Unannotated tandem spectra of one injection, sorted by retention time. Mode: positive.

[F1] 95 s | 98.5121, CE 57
55.935 [338]
56.942 [841]
57.935 [73]
57.943 [20]
70.065 [55]
72.937 [1000]
73.938 [20]
90.948 [557]

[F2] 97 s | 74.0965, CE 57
74.097 [1000]

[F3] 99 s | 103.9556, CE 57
62.929 [1000]

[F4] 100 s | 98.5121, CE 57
55.935 [300]
56.942 [1000]
57.935 [64]
57.943 [29]
70.065 [48]
72.937 [870]
73.938 [21]
90.948 [321]

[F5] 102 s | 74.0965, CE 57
74.097 [1000]

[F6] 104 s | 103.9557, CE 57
62.929 [1000]

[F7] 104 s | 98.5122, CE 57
55.935 [317]
56.943 [1000]
57.935 [70]
57.943 [29]
70.065 [48]
72.937 [857]
90.948 [322]

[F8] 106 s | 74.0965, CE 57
74.097 [1000]

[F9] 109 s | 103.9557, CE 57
62.929 [1000]

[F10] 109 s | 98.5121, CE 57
55.935 [324]
56.942 [1000]
57.935 [76]
57.943 [22]
70.065 [38]
72.937 [980]
73.938 [25]
90.948 [430]

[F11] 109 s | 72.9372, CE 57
55.055 [1000]
55.284 [66]
56.050 [406]
56.058 [152]
57.058 [285]

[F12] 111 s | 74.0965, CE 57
74.097 [1000]

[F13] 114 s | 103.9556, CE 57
62.929 [1000]

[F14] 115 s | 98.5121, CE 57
55.935 [317]
56.942 [1000]
57.935 [78]
57.943 [24]
70.065 [38]
72.937 [784]
90.948 [271]

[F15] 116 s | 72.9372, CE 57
54.405 [57]
55.054 [1000]
56.050 [447]
56.058 [169]
57.058 [337]
69.921 [60]

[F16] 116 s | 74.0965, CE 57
74.097 [1000]

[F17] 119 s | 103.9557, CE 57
62.929 [1000]

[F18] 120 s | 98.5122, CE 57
55.935 [336]
56.943 [866]
57.935 [82]
57.943 [20]
70.065 [43]
72.937 [1000]
73.938 [22]
90.948 [510]

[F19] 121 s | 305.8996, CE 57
50.001 [311]
51.901 [296]
56.050 [437]
57.070 [474]
74.060 [380]
88.076 [1000]
216.064 [411]
256.954 [385]
257.267 [918]

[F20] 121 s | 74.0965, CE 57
74.097 [1000]

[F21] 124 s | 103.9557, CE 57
62.929 [1000]

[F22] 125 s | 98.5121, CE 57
55.935 [330]
56.942 [914]
57.935 [82]
57.943 [21]
70.065 [38]
72.937 [1000]
73.938 [27]
90.948 [487]

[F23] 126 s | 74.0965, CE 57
74.097 [1000]

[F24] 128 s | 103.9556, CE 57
62.929 [1000]

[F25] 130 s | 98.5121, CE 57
55.935 [326]
56.942 [1000]
57.935 [68]
57.943 [20]
70.065 [40]
72.937 [970]
73.938 [21]
90.948 [403]

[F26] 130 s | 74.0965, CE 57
74.097 [1000]

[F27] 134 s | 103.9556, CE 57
62.929 [1000]

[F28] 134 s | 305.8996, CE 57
88.076 [1000]
118.059 [683]
159.896 [567]
246.135 [535]
257.268 [728]

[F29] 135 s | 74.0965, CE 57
74.096 [1000]

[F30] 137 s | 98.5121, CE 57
55.935 [334]
56.942 [1000]
57.935 [66]
57.943 [25]
70.065 [30]
72.937 [950]
73.938 [24]
90.948 [404]

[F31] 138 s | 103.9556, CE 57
62.929 [1000]

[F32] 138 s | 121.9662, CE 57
57.948 [319]
79.054 [1000]
93.057 [564]
94.065 [993]
95.049 [326]
98.967 [283]
105.070 [884]
106.065 [315]
107.073 [617]
120.081 [559]

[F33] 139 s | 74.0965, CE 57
74.097 [1000]

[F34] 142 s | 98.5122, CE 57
55.935 [303]
56.942 [983]
57.935 [57]
57.943 [29]
70.065 [35]
72.937 [1000]
90.948 [448]

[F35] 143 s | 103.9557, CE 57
62.929 [1000]

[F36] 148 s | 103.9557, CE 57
62.929 [1000]

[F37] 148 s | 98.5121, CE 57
55.935 [284]
56.942 [760]
57.935 [77]
57.943 [22]
70.065 [34]
72.937 [1000]
73.938 [26]
90.948 [547]

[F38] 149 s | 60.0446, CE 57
56.494 [1000]

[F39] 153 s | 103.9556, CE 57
62.929 [1000]

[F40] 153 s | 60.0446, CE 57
57.662 [1000]

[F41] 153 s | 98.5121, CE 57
55.935 [278]
56.942 [854]
57.935 [70]
57.943 [23]
70.065 [35]
72.937 [1000]
73.938 [22]
90.948 [456]

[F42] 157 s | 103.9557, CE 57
62.929 [1000]

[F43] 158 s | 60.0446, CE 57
53.113 [1000]

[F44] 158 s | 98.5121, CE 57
55.935 [302]
56.942 [883]
57.935 [70]
70.065 [29]
72.937 [1000]
90.948 [462]

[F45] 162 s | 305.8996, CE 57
54.161 [775]
63.132 [724]
118.275 [878]
167.295 [1000]
301.029 [922]

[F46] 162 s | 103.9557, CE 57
62.929 [1000]

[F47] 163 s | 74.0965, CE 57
74.060 [7]
74.097 [1000]

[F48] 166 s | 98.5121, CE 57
55.935 [333]
56.942 [995]
57.935 [53]
70.065 [33]
72.937 [1000]
73.937 [22]
90.948 [442]

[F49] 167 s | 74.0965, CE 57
74.097 [1000]

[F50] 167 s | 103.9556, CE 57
62.929 [1000]

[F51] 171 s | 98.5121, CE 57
55.935 [315]
56.942 [1000]
57.935 [64]
57.943 [25]
70.065 [23]
72.937 [850]
73.938 [23]
90.948 [333]

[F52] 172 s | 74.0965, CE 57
74.097 [1000]

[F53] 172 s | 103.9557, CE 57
62.929 [1000]

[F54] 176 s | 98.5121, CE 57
55.935 [239]
56.942 [823]
57.935 [62]
57.943 [25]
70.065 [38]
72.937 [1000]
73.938 [22]
90.948 [502]

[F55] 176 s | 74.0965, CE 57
74.060 [7]
74.097 [1000]

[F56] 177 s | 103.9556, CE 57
62.929 [1000]

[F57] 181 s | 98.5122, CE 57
55.935 [332]
56.942 [1000]
57.935 [69]
57.943 [25]
70.065 [20]
72.937 [991]
73.938 [26]
74.953 [21]
90.948 [470]

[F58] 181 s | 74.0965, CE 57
74.097 [1000]

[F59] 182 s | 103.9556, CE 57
62.929 [1000]

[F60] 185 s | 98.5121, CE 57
55.935 [354]
56.942 [1000]
57.935 [83]
57.943 [30]
70.065 [29]
72.937 [976]
73.938 [26]
90.948 [459]

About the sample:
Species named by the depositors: Eggerthella lenta
Mass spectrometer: Thermo Q Exactive HF hybrid Orbitrap
This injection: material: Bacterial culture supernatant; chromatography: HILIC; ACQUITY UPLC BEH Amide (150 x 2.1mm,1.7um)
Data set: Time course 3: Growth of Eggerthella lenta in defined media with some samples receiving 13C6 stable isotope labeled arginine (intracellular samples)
